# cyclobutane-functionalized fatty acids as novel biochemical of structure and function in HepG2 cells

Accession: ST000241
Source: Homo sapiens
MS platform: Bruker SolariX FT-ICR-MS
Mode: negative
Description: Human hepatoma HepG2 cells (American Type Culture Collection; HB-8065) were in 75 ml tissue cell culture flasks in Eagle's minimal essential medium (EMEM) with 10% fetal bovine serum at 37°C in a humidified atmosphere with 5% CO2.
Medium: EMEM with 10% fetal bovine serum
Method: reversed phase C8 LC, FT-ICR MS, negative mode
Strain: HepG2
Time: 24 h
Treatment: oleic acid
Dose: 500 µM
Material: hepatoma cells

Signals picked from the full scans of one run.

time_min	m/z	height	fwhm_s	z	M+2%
0.45	651.657	6.4e4	8	-	-
0.48	826.089	1.0e5	19	-	-
0.81	670.074	1.1e5	36	-	-
1.03	826.088	9.9e4	11	-	-
1.25	651.544	7.2e4	12	-	-
1.34	670.074	8.2e4	10	-	-
2.82	670.074	1.1e5	52	-	-
4.01	670.075	1.1e5	43	-	-
4.46	671.068	1.0e5	10	-	-
5.46	652.431	8.1e4	6	-	-
5.83	670.074	1.1e5	37	-	-
6.31	671.069	7.3e4	8	-	-
6.65	827.086	8.4e4	8	-	-
7.18	670.074	1.2e5	77	-	-
7.55	650.875	7.8e4	7	-	-
8.52	981.099	8.2e4	9	-	-
9.15	651.114	7.9e4	10	-	-
9.31	827.085	8.0e4	13	-	-
9.70	827.084	8.7e4	8	-	-
10.96	449.144	1.0e5	4	-	-
10.98	827.089	7.4e4	9	-	-
11.31	671.069	7.6e4	12	-	-
11.49	449.144	8.0e4	12	-	-
11.52	459.197	9.5e4	15	-	-
11.65	827.085	8.0e4	7	-	-
12.22	671.070	9.1e4	13	-	-
13.37	827.084	1.0e5	17	-	-
13.56	827.085	8.0e4	6	-	-
14.52	827.084	8.2e4	9	-	-
14.73	827.084	1.1e5	10	-	-
14.94	671.070	9.3e4	17	-	-
15.91	650.716	6.8e4	9	-	-
15.95	293.177	8.9e4	6	-	-
15.96	455.263	6.2e4	6	-	-
16.05	827.085	1.1e5	10	-	-
16.23	220.178	6.5e4	7	-	-
16.28	299.200	1.1e5	13	-	-
16.37	671.070	7.7e4	7	-	-
17.10	339.197	7.4e4	8	-	-
17.37	671.070	7.9e4	6	-	-
17.73	653.289	1.2e5	8	-	-
17.74	671.069	1.0e5	22	-	-
17.83	827.084	9.4e4	13	-	-
17.91	339.230	1.0e5	6	-	-
17.97	159.436	7.0e4	7	-	-
18.02	480.294	6.8e4	8	-	-
18.37	827.084	9.1e4	10	-	-
18.82	827.085	9.0e4	11	-	-
19.03	367.261	9.4e4	8	-	-
19.13	567.341	1.1e5	6	-	-
19.67	671.069	1.0e5	27	-	-
19.70	511.466	1.1e5	11	-	-
19.85	827.085	8.9e4	11	-	-
20.21	671.069	6.9e4	4	-	-
20.31	403.302	1.1e5	17	-	-
20.44	742.523	1.2e5	14	-	-
20.50	671.069	9.2e4	13	-	-
20.64	827.085	9.5e4	17	-	-
20.88	671.069	9.5e4	8	-	-
20.95	742.524	8.5e4	14	-	-
21.03	827.084	9.5e4	11	-	-
21.34	309.278	1.1e5	10	-	-
21.34	827.085	7.5e4	15	-	-
21.53	625.385	7.9e4	7	-	-
21.82	742.523	7.6e4	5	-	-
21.83	148.641	1.0e5	7	-	-
21.89	297.286	1.1e5	5	-	-
22.16	697.419	9.2e4	5	-	-
22.95	821.514	1.1e5	5	-	-
22.97	827.085	8.2e4	8	-	-
23.15	725.449	7.8e4	4	-	-
23.33	746.538	1.2e5	14	-	-
23.37	671.068	8.1e4	11	-	-
23.49	827.085	1.0e5	18	-	-
23.52	958.552	9.5e4	7	-	-
23.61	909.526	1.1e5	9	-	-
23.61	285.852	9.6e4	10	-	-
23.62	722.483	1.2e5	32	-	-
23.64	365.339	7.8e4	8	-	-
23.70	441.779	1.1e5	8	-	-
23.83	277.851	7.4e4	4	-	-
23.86	833.476	9.4e4	7	-	-
24.00	827.086	1.1e5	26	-	-
24.09	671.069	9.3e4	43	-	-
24.10	877.556	1.2e5	18	-	-
24.12	745.533	9.4e4	4	-	-
24.12	710.462	9.0e4	9	-	-
24.16	747.503	1.0e5	6	-	-
24.21	286.524	1.2e5	14	-	-
24.27	1746.998	1.1e5	11	-	-
24.28	580.485	1.1e5	13	-	-
24.28	851.542	1.1e5	8	-	-
24.37	177.121	8.8e4	10	-	-
24.39	442.769	1.2e5	11	-	-
24.45	671.069	1.0e5	25	-	-
24.46	801.529	7.5e4	9	-	-
24.49	553.487	9.6e4	5	-	-
24.49	172.320	5.6e4	6	-	-
24.51	1624.991	1.1e5	8	-	-
24.51	762.509	9.2e4	7	-	-
24.51	430.769	7.7e4	6	-	-
24.54	981.101	9.8e4	10	-	-
24.66	249.182	5.1e4	4	-	-
24.74	254.179	8.7e4	22	-	-
24.74	801.530	7.9e4	7	-	-
24.74	651.245	6.6e4	6	-	-
24.76	750.493	1.2e5	9	-	-
24.79	297.278	8.5e4	7	-	-
24.80	853.559	1.1e5	6	-	-
24.85	394.271	8.9e4	6	-	-
24.94	801.529	9.6e4	23	-	-
24.94	297.278	7.9e4	20	-	-
24.95	827.085	1.2e5	33	-	-
24.95	749.555	9.3e4	9	-	-
24.97	981.101	9.3e4	4	-	-
24.97	600.495	8.7e4	6	-	-
24.98	177.524	1.1e5	8	-	-
25.01	1425.015	1.2e5	4	-	-
25.01	194.176	1.0e5	8	-	-
25.03	650.486	1.2e5	13	-	-
25.04	734.354	9.6e4	7	-	-
25.06	838.531	1.1e5	13	-	-
25.07	850.540	1.2e5	5	-	-
25.09	608.516	1.1e5	7	-	-
25.10	738.456	1.2e5	6	-	-
25.13	369.263	1.1e5	13	-	-
25.15	1555.999	1.2e5	10	-	-
25.19	153.113	6.9e4	7	-	-
25.19	650.509	6.2e4	6	-	-
25.21	885.527	1.2e5	13	-	-
25.21	671.069	1.2e5	22	-	-
25.22	789.521	1.2e5	6	-	-
25.22	191.136	5.4e4	4	-	-
25.28	934.622	9.6e4	7	-	-
25.30	1528.992	1.2e5	11	-	-
25.31	1602.995	1.1e5	8	-	-
25.31	262.522	6.2e4	12	-	-
25.33	1476.963	1.0e5	4	-	-
25.34	772.511	9.6e4	11	-	-
25.36	798.510	1.1e5	9	-	-
25.37	229.506	6.8e4	6	-	-
25.39	297.278	7.8e4	6	-	-
25.42	357.262	1.2e5	13	-	-
25.42	1417.025	8.8e4	5	-	-
25.45	850.539	9.9e4	9	-	-
25.45	825.530	8.8e4	8	-	-
25.45	357.250	7.1e4	6	-	-
25.49	804.558	1.0e5	11	-	-
25.52	250.851	5.4e4	5	-	-
25.54	1069.658	1.2e5	6	-	-
25.54	263.858	5.8e4	6	-	-
25.55	812.494	9.7e4	7	-	-
25.57	148.112	1.1e5	11	-	-
25.57	791.505	9.7e4	6	-	-
25.58	740.566	1.2e5	8	-	-
25.72	748.536	1.1e5	8	-	-
25.75	1026.647	1.2e5	6	-	-
25.78	837.527	1.0e5	5	-	-
25.78	981.101	1.0e5	7	-	-
25.78	739.496	9.1e4	9	-	-
25.82	639.493	1.0e5	9	-	-
25.85	1030.674	1.0e5	6	-	-
25.88	332.775	1.2e5	14	-	-
25.94	613.495	1.1e5	17	-	-
25.94	213.181	1.1e5	13	-	-
25.95	671.069	8.7e4	6	-	-
25.97	748.537	1.1e5	11	-	-
25.98	988.667	1.0e5	10	-	-
26.00	989.669	1.1e5	7	-	-
26.01	153.316	1.1e5	13	-	-
26.07	256.192	1.1e5	22	-	-
26.09	993.664	9.9e4	7	-	-
26.09	1212.740	9.6e4	5	-	-
26.10	191.641	6.1e4	8	-	-
26.12	511.403	1.2e5	15	3	-
26.12	264.196	7.7e4	10	-	-
26.13	249.533	8.9e4	50	-	-
26.15	992.659	1.1e5	13	-	-
26.18	383.767	9.2e4	22	-	-
26.19	1472.060	1.2e5	8	-	-
26.21	748.571	1.2e5	31	-	-
26.21	981.101	9.5e4	6	-	-
26.22	503.399	7.0e4	6	3	-
26.24	671.069	1.1e5	13	-	-
26.28	800.526	1.0e5	9	-	-
26.36	981.102	1.0e5	6	-	-
26.36	510.738	5.9e4	5	-	-
26.37	784.492	1.2e5	8	-	-
26.37	358.772	7.3e4	10	-	-
26.39	790.414	1.1e5	6	-	-
26.40	671.069	1.0e5	15	-	-
26.40	358.258	1.0e5	13	-	-
26.42	1448.057	1.2e5	14	-	-
26.42	344.259	9.2e4	8	-	-
26.42	143.312	6.9e4	6	-	-
26.43	1366.043	1.2e5	10	-	-
26.45	1502.039	1.1e5	10	-	-
26.45	185.891	7.9e4	13	-	-
26.48	747.524	1.0e5	14	-	-
26.49	639.565	1.2e5	14	-	-
26.58	981.102	1.2e5	11	-	-
26.58	748.570	1.1e5	19	-	-
26.60	1526.042	1.2e5	12	-	-
26.67	679.595	8.0e4	5	-	-
26.70	776.509	1.0e5	8	-	-
26.70	878.570	1.0e5	19	-	-
26.70	373.792	5.9e4	6	-	-
26.73	1019.716	1.2e5	9	-	-
26.79	650.597	8.7e4	7	-	-
26.81	993.700	1.1e5	6	-	-
26.81	844.512	8.3e4	8	-	-
26.82	887.542	1.1e5	7	-	-
26.84	267.531	6.9e4	12	-	-
26.85	866.570	1.2e5	22	-	-
26.86	802.522	1.1e5	8	-	-
26.88	776.546	1.1e5	16	-	-
26.88	745.531	8.2e4	5	-	-
26.92	451.447	8.0e4	4	-	-
26.94	710.598	1.2e5	15	-	-
26.97	832.533	8.9e4	10	-	-
26.98	384.273	8.5e4	12	-	-
26.98	153.719	7.3e4	6	-	-
27.09	810.510	9.7e4	11	-	-
27.09	738.493	7.8e4	6	-	-
27.12	694.622	1.2e5	4	-	-
27.12	714.494	1.1e5	7	-	-
27.18	267.531	1.0e5	48	-	-
27.27	844.512	9.7e4	10	-	-
27.28	878.570	1.1e5	17	-	-
27.28	783.557	7.4e4	6	-	-
27.30	678.628	7.1e4	8	-	-
27.34	258.859	1.2e5	90	-	-
27.36	777.512	9.3e4	9	-	-
27.40	687.531	7.2e4	6	-	-
27.42	744.499	8.0e4	5	-	-
27.43	742.507	1.0e5	9	-	-
27.43	259.193	5.2e4	8	-	-
27.45	827.085	1.2e5	11	-	-
27.49	750.569	1.2e5	9	-	-
27.49	720.636	1.1e5	6	-	-
27.52	742.540	7.8e4	13	-	-
27.54	753.546	7.2e4	6	-	-
27.57	249.533	6.7e4	12	-	-
27.58	981.101	1.2e5	16	-	-
27.60	782.553	8.7e4	6	-	-
27.61	1479.050	1.2e5	5	-	-
27.66	738.492	8.7e4	7	-	-
27.67	718.574	1.1e5	7	1	-
27.67	148.919	6.1e4	11	-	-
27.69	827.085	1.2e5	14	-	-
27.69	1488.030	1.2e5	8	-	-
27.69	359.779	1.1e5	22	-	-
27.70	143.715	1.0e5	21	-	-
27.70	372.273	8.8e4	16	-	-
27.72	488.071	8.6e4	11	3	-
27.75	1448.064	1.2e5	7	-	-
27.76	813.528	1.2e5	23	-	-
27.76	981.102	9.2e4	16	-	-
27.83	765.510	1.1e5	30	-	-
27.85	807.531	1.2e5	23	-	-
27.86	777.512	8.7e4	6	-	-
27.89	827.085	1.0e5	12	-	-
27.97	779.536	8.7e4	8	-	-
28.01	267.531	7.1e4	19	-	-
28.03	802.561	1.2e5	22	-	-
28.03	802.522	1.2e5	5	-	-
28.04	773.565	8.9e4	10	-	-
28.06	852.554	1.1e5	16	-	-
28.07	297.278	7.5e4	13	-	-
28.15	992.727	1.2e5	11	-	-
28.27	899.711	1.1e5	7	-	-
28.31	978.753	1.1e5	18	-	-
28.39	443.879	8.0e4	13	-	-
28.45	925.726	1.2e5	17	-	-
28.60	1005.782	1.2e5	11	-	-
28.64	300.597	7.2e4	12	-	-
28.67	651.309	6.6e4	6	-	-
28.70	827.087	8.7e4	8	-	-
28.73	744.539	1.0e5	9	-	-
28.89	946.744	1.1e5	9	-	-
28.91	464.904	7.5e4	13	-	-
29.04	301.269	8.9e4	12	-	-
29.12	917.758	1.2e5	7	-	-
29.19	319.287	1.1e5	10	3	-
29.21	974.777	8.5e4	9	-	-
29.28	310.614	7.3e4	8	-	-
29.45	297.278	5.9e4	10	-	-
29.46	778.533	1.1e5	13	-	-
29.46	751.516	6.9e4	7	-	-
29.51	827.085	9.7e4	17	-	-
29.60	829.559	1.1e5	13	-	-
29.66	958.789	8.9e4	7	-	-
29.67	764.507	1.0e5	8	-	-
29.73	780.574	9.0e4	4	-	-
29.76	671.069	9.9e4	31	-	-
29.77	904.745	1.2e5	16	-	-
29.77	827.087	9.7e4	7	-	-
29.80	987.830	1.1e5	7	-	-
29.80	957.786	1.1e5	16	-	-
29.86	799.586	9.2e4	7	-	-
29.92	764.507	1.2e5	29	-	-
29.98	671.069	1.1e5	11	-	-
30.01	778.534	1.2e5	38	-	-
30.01	889.720	7.3e4	9	-	-
30.09	751.516	1.1e5	7	-	-
30.18	297.278	6.8e4	6	-	-
30.22	671.069	9.8e4	7	-	-
30.25	804.548	1.2e5	48	-	-
30.36	888.716	1.1e5	21	-	-
30.39	773.572	8.7e4	13	-	-
30.40	931.761	1.1e5	5	-	-
30.42	827.084	1.1e5	21	-	-
30.45	751.516	1.1e5	19	-	-
30.59	751.517	9.1e4	16	-	-
30.62	764.507	8.6e4	14	-	-
30.82	258.859	6.5e4	4	-	-
31.03	671.069	1.1e5	14	-	-
31.04	718.525	1.1e5	22	-	-
31.04	751.516	1.0e5	9	-	-
31.04	750.570	9.5e4	4	-	-
31.10	854.571	7.9e4	12	-	-
31.12	946.745	1.1e5	11	-	-
31.21	750.569	1.0e5	20	-	-
31.25	766.523	1.2e5	31	-	-
31.33	827.084	1.1e5	13	-	-
31.34	804.547	1.0e5	12	-	-
31.49	751.516	1.0e5	14	-	-
31.55	930.759	1.2e5	10	-	-
31.62	946.745	9.9e4	14	-	-
31.71	650.766	9.0e4	7	-	-
31.85	804.549	1.0e5	7	-	-
31.85	764.506	8.8e4	8	-	-
31.88	946.745	1.1e5	13	-	-
31.88	650.799	7.0e4	8	-	-
32.06	827.084	9.8e4	7	-	-
32.13	764.507	8.2e4	13	-	-
32.15	930.759	1.2e5	12	-	-
32.16	459.197	7.1e4	8	-	-
32.24	764.507	9.9e4	7	-	-
32.28	671.069	1.1e5	28	-	-
32.30	718.525	8.9e4	21	-	-
32.34	751.516	1.2e5	21	-	-
32.41	804.548	1.1e5	27	-	-
32.47	946.744	9.5e4	6	-	-
32.76	793.515	8.0e4	7	-	-
32.80	751.516	9.1e4	19	-	-
33.06	671.069	8.6e4	10	-	-
33.10	766.523	1.1e5	13	-	-
33.15	750.569	1.2e5	61	-	-
33.19	827.085	1.1e5	13	-	-
33.28	854.570	1.1e5	9	-	-
33.34	981.101	9.6e4	12	-	-
33.37	764.506	8.2e4	6	-	-
33.49	766.523	7.9e4	10	-	-
33.59	827.084	1.1e5	15	-	-
33.61	750.569	1.2e5	9	-	-
33.62	751.515	1.2e5	34	-	-
33.62	854.570	1.0e5	12	-	-
33.65	764.507	1.1e5	14	-	-
33.74	750.569	1.2e5	17	-	-
33.74	793.517	9.1e4	5	-	-
33.79	671.069	1.1e5	16	-	-
33.91	827.085	1.0e5	7	-	-
34.06	751.516	1.1e5	18	-	-
34.27	827.083	7.7e4	7	-	-
34.40	751.516	9.0e4	7	-	-
34.41	819.531	7.7e4	10	-	-
34.76	766.523	1.1e5	28	-	-
34.79	671.069	9.6e4	8	-	-
34.91	854.571	1.2e5	44	-	-
34.91	751.516	1.1e5	14	-	-
34.95	804.547	1.0e5	58	-	-
35.18	827.086	9.3e4	17	-	-
35.25	650.117	5.6e4	7	-	-
35.43	751.517	1.1e5	7	-	-
35.52	804.548	8.2e4	5	-	-
35.62	766.523	1.0e5	10	-	-
35.77	764.506	1.1e5	47	-	-
35.97	804.548	1.2e5	15	-	-
36.07	743.526	1.1e5	17	-	-
36.19	778.534	1.0e5	10	-	-
36.19	671.069	8.2e4	15	-	-
36.30	747.550	1.2e5	30	-	-
36.60	830.563	7.6e4	9	-	-
36.95	716.508	7.1e4	6	-	-
36.98	766.523	1.2e5	13	-	-
37.04	751.516	1.0e5	9	-	-
37.15	650.434	9.2e4	6	-	-
37.19	827.085	1.1e5	16	-	-
37.34	764.507	1.1e5	22	-	-
37.37	778.534	9.8e4	24	-	-
37.39	766.523	9.0e4	13	-	-
37.42	743.527	1.2e5	61	-	-
37.46	827.085	1.0e5	9	-	-
37.49	751.516	1.1e5	14	-	-
37.51	804.547	1.1e5	45	-	-
37.58	671.069	9.4e4	13	-	-
37.66	778.534	8.6e4	10	-	-
37.72	1396.879	1.1e5	9	-	-
37.75	827.084	9.3e4	11	-	-
